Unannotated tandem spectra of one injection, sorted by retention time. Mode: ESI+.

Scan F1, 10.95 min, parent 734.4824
57.071/2.0% 74.097/100.0% 75.100/2.3% 147.186/11.7% 183.162/50.1% 184.166/2.8% 185.159/45.4% 217.839/7.4% 294.225/3.3% 403.288/2.4%

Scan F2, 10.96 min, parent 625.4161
61.892/1.6% 74.097/100.0% 75.101/3.6% 136.886/1.8% 147.186/10.8% 183.162/29.0% 185.159/44.5% 303.319/4.4% 303.353/1.8% 568.615/1.8%

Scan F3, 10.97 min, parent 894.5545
74.097/93.5% 147.186/19.7% 183.162/100.0% 185.159/38.5% 292.229/7.0% 294.225/3.8% 401.295/17.4% 403.291/19.2% 405.286/4.3% 470.029/3.3%

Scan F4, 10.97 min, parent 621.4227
57.071/1.7% 74.097/100.0% 75.101/1.2% 147.186/10.1% 183.162/55.5% 185.159/12.1%

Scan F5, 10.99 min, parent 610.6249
71.963/5.2% 74.097/45.4% 281.295/27.9% 282.279/100.0% 299.305/18.8% 303.311/6.1% 409.224/5.2% 495.030/5.1%

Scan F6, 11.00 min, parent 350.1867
74.097/100.0% 80.948/14.7% 96.079/16.2% 122.937/4.5% 129.987/4.8% 132.055/67.9% 303.321/5.7%

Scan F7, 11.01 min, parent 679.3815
74.097/100.0% 96.079/5.5% 132.055/61.4% 134.052/16.0% 183.162/13.1% 205.144/11.6% 241.120/10.1% 243.117/5.5% 303.321/6.0% 352.183/5.3%

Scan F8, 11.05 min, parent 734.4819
57.070/3.0% 74.097/100.0% 147.186/16.9% 183.162/56.0% 184.165/3.8% 185.159/48.9% 186.163/3.2% 217.811/14.6% 294.225/3.4% 303.326/2.3%

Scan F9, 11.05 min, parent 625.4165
57.071/2.5% 74.097/100.0% 75.100/6.0% 134.167/3.0% 147.185/10.0% 183.162/21.9% 185.159/30.6% 217.840/4.4% 217.865/18.9% 303.318/3.8%

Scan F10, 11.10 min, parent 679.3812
74.097/100.0% 132.055/59.6% 134.052/11.1% 183.162/17.4% 205.144/10.7% 241.120/7.7% 243.118/3.8% 303.328/5.7% 350.184/5.9% 352.183/4.7%

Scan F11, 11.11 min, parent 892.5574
74.097/66.8% 147.186/8.1% 183.162/100.0% 185.159/12.4% 210.754/7.5% 211.134/4.7% 303.327/11.0% 340.672/5.3% 401.293/16.0% 403.289/9.2%

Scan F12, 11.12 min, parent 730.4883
74.097/88.9% 75.100/1.1% 147.186/13.5% 183.162/100.0% 185.159/18.8% 292.228/6.2% 294.225/2.3% 303.333/1.1% 401.296/3.0% 403.291/3.1%

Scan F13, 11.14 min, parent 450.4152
51.895/2.1% 57.071/11.0% 74.097/100.0% 79.099/2.1% 217.243/22.3% 294.894/2.6% 303.335/4.3%

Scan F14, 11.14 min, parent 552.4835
57.071/10.7% 74.097/100.0% 96.005/3.8% 104.856/3.9% 179.925/3.6% 212.135/3.9% 303.330/5.1% 374.085/3.9%

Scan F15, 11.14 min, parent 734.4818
57.070/2.6% 74.097/100.0% 75.100/2.3% 147.186/11.7% 183.162/51.1% 184.165/4.6% 185.160/47.9% 216.935/12.4% 216.961/4.8% 294.226/3.6%

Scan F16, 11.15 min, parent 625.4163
74.097/100.0% 75.100/4.3% 83.892/2.5% 147.185/7.8% 183.163/24.8% 185.159/38.6% 196.126/2.7% 217.795/6.0% 217.820/21.5% 236.973/2.6%

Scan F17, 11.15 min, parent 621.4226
57.070/1.6% 74.097/100.0% 147.186/10.6% 183.162/53.9% 185.159/15.7% 216.929/3.2% 216.956/4.2% 303.315/1.2%

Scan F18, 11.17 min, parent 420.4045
57.071/12.2% 67.236/5.5% 74.097/100.0% 224.391/11.9% 327.933/5.0%

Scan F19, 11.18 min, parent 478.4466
57.071/10.5% 74.097/100.0% 238.061/4.5% 303.333/10.6%

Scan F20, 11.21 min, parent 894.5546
74.097/81.1% 147.185/18.3% 183.162/100.0% 185.159/30.7% 292.226/7.5% 401.293/14.8% 403.290/14.6% 405.283/8.1% 520.625/4.7% 729.642/5.3%

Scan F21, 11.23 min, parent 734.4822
74.097/100.0% 75.100/3.0% 147.186/12.3% 183.162/49.7% 185.159/43.7% 186.162/2.4% 216.929/4.4% 216.955/13.1% 294.225/3.7% 303.316/3.3%

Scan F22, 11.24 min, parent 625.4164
73.076/2.3% 74.097/100.0% 75.100/3.5% 147.186/9.2% 183.162/28.2% 185.159/45.1% 200.870/2.6% 220.102/10.5% 355.023/2.4%

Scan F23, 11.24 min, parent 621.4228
57.071/1.6% 74.097/100.0% 147.186/11.2% 183.163/59.1% 184.167/1.1% 185.160/15.0% 217.844/3.5% 217.870/1.2%

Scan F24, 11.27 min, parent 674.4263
74.097/100.0% 83.892/6.0% 147.185/9.9% 183.162/63.4% 185.160/9.9% 246.229/6.3% 263.941/6.5% 303.314/9.3% 303.348/6.7% 454.399/5.8%

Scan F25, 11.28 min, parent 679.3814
74.097/100.0% 96.078/6.7% 132.055/73.1% 134.052/14.7% 147.185/5.5% 183.163/14.6% 205.145/8.7% 241.121/11.2% 243.119/6.8% 303.327/4.6%

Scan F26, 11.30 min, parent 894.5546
74.097/74.6% 107.850/4.4% 147.185/16.4% 155.116/4.3% 183.162/100.0% 185.159/32.4% 303.323/9.4% 379.016/5.1% 401.292/12.5% 403.291/19.5%

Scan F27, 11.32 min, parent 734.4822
74.097/100.0% 75.100/3.0% 147.186/11.7% 183.162/45.5% 184.165/3.5% 185.159/48.9% 225.109/3.7% 294.225/4.5% 544.288/2.0% 696.454/2.2%

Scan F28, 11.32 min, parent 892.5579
74.097/67.9% 147.185/13.3% 183.162/100.0% 185.159/12.9% 292.227/11.5% 303.311/7.5% 380.953/4.6% 401.292/20.0% 403.290/16.3% 507.267/4.7%

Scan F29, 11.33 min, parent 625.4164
74.097/100.0% 142.939/2.8% 147.185/9.7% 183.162/28.9% 185.159/37.9% 303.336/5.6%

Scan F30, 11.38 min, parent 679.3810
57.071/5.2% 74.097/100.0% 96.079/5.3% 132.055/77.4% 134.052/12.4% 183.162/16.7% 205.144/13.8% 241.121/9.2% 350.187/5.7% 352.185/5.6%

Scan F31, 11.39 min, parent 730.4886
74.097/100.0% 75.100/1.5% 147.186/15.2% 183.162/100.0% 185.159/18.5% 218.041/7.1% 292.229/5.6% 294.225/2.8% 401.294/2.2% 403.290/2.9%

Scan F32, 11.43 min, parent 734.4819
74.097/100.0% 75.100/3.1% 147.186/14.9% 183.162/50.1% 185.159/47.2% 217.981/11.9% 294.225/3.2% 303.326/2.3% 357.672/1.9% 637.249/2.3%

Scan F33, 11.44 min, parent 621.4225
57.071/1.5% 74.097/100.0% 147.186/10.2% 183.162/49.6% 185.159/10.3% 217.845/4.4% 217.871/2.9% 303.327/2.1% 306.270/1.0% 428.944/1.0%

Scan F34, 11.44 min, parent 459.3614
57.071/10.3% 74.097/100.0% 132.055/7.6% 216.936/20.9% 216.963/21.5% 235.052/5.3% 253.797/4.7% 303.316/6.9% 303.351/6.5% 347.178/6.7%

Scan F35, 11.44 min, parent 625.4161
74.097/100.0% 76.062/2.8% 147.185/6.6% 183.162/17.7% 184.166/3.3% 185.160/30.3% 217.796/25.5% 303.333/5.1% 471.991/3.0%

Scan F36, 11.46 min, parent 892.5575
74.097/70.7% 147.186/14.3% 183.162/100.0% 185.160/14.2% 292.229/10.0% 303.324/14.4% 401.297/17.8% 403.290/10.3% 606.670/7.3% 731.539/7.7%

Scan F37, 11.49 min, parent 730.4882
74.097/100.0% 147.186/13.9% 183.162/78.8% 185.159/15.0% 217.926/12.5% 292.226/4.1% 294.226/2.2% 339.052/2.1% 490.329/2.2% 614.680/2.4%

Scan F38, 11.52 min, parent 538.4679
57.071/8.3% 63.114/5.5% 74.097/100.0% 90.437/5.2% 90.449/5.1% 101.214/5.3% 152.501/5.3% 217.493/45.5% 217.519/11.8% 303.322/9.7%

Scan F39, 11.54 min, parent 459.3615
57.071/7.2% 74.097/100.0% 132.055/9.1% 216.939/23.5% 216.966/13.8% 303.340/8.0% 310.210/3.3%

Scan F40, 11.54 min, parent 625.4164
74.097/100.0% 147.186/12.2% 183.162/28.2% 185.160/37.4% 208.033/4.9% 303.314/5.6% 303.349/6.2% 398.918/4.8% 457.844/4.8% 517.817/4.9%

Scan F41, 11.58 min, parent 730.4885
57.071/4.9% 74.097/100.0% 147.185/9.1% 183.162/82.7% 185.159/16.3% 217.003/51.6% 303.313/6.8% 303.345/6.2% 449.530/5.1%

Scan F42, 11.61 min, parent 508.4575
57.071/8.8% 74.097/100.0% 303.316/6.4% 303.349/7.6%

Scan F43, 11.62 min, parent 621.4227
62.993/2.8% 74.097/100.0% 147.185/11.2% 181.865/3.0% 183.162/53.4% 185.159/12.0% 210.121/3.6% 217.820/28.2% 303.322/6.9% 455.113/3.8%

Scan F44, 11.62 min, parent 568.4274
74.097/100.0% 129.962/5.0% 132.055/13.2% 186.222/5.5% 220.277/12.5%

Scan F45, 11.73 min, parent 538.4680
74.097/100.0% 124.030/4.7% 129.987/8.4% 217.064/51.1% 303.333/12.7% 388.941/5.6% 478.653/7.1%

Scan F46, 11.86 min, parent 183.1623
57.071/10.7% 72.938/4.8% 74.097/100.0% 90.948/3.1% 113.964/11.8% 131.975/6.8% 159.970/2.8%

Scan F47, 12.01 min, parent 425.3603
51.828/5.4% 58.723/6.1% 61.287/5.3% 72.705/5.4% 82.181/6.2% 220.738/18.6% 324.512/5.4% 357.147/19.8% 359.615/6.7% 425.360/100.0%

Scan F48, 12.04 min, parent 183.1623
50.051/4.3% 57.071/7.3% 74.097/100.0% 96.884/4.7% 113.964/14.7% 115.931/6.4% 131.974/9.7% 159.969/7.4%

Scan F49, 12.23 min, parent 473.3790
57.071/12.2% 73.974/3.2% 74.097/100.0% 303.332/4.5%

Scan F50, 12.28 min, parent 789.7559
56.050/3.5% 69.071/2.1% 74.097/3.5% 109.102/6.2% 111.117/1.4% 137.096/2.3% 154.123/100.0% 171.149/92.8% 418.369/4.5% 435.394/14.2%

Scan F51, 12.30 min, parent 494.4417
57.071/12.0% 74.097/100.0% 87.974/4.2% 123.093/3.9% 221.992/10.5% 264.001/4.4% 440.347/4.1%

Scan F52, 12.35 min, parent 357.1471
219.236/16.1% 219.262/15.3% 220.161/6.5% 357.147/100.0%

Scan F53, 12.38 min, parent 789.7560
56.050/3.6% 67.055/1.5% 69.071/2.3% 74.097/3.9% 109.102/6.5% 137.096/2.5% 154.123/100.0% 171.149/92.9% 418.368/4.7% 435.395/14.3%

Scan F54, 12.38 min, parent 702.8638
89.060/5.2% 90.977/64.0% 129.988/12.0% 133.086/4.0% 158.964/67.7% 179.961/3.7% 220.266/18.8% 226.927/8.4% 226.952/100.0% 362.924/6.1%

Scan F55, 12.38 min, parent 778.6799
74.097/10.9% 95.086/5.1% 235.037/6.2% 497.410/27.5% 499.423/23.7% 632.105/7.2% 725.172/7.2% 778.681/100.0%

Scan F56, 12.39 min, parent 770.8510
74.097/8.0% 90.977/55.3% 109.059/6.2% 158.964/50.9% 166.872/6.5% 196.099/5.6% 226.952/100.0% 237.803/5.8% 362.927/14.4% 713.953/7.1%

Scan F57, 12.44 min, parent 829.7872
103.101/2.7% 196.170/100.0% 213.196/40.5% 217.797/19.8% 303.326/4.1% 458.398/4.4% 460.418/3.2% 475.424/3.7% 477.444/5.9% 550.276/3.5%

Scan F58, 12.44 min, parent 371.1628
74.097/15.6% 90.105/4.2% 218.904/21.9% 371.163/100.0%

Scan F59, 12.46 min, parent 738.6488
74.097/13.2% 86.944/4.3% 205.079/5.3% 290.293/5.4% 363.347/4.5% 457.377/64.3% 681.213/4.8% 738.649/100.0%

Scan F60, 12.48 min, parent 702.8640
74.097/3.9% 90.977/70.1% 129.987/6.8% 158.964/57.2% 207.912/3.6% 226.952/100.0% 226.977/6.0% 265.964/4.7% 303.338/5.8% 648.629/4.1%

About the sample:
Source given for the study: environmental samples
Instrument: Q Exactive
Setting: CTD cast seawater
Method: LC-MS/MS positive mode, Q Exactive
Material: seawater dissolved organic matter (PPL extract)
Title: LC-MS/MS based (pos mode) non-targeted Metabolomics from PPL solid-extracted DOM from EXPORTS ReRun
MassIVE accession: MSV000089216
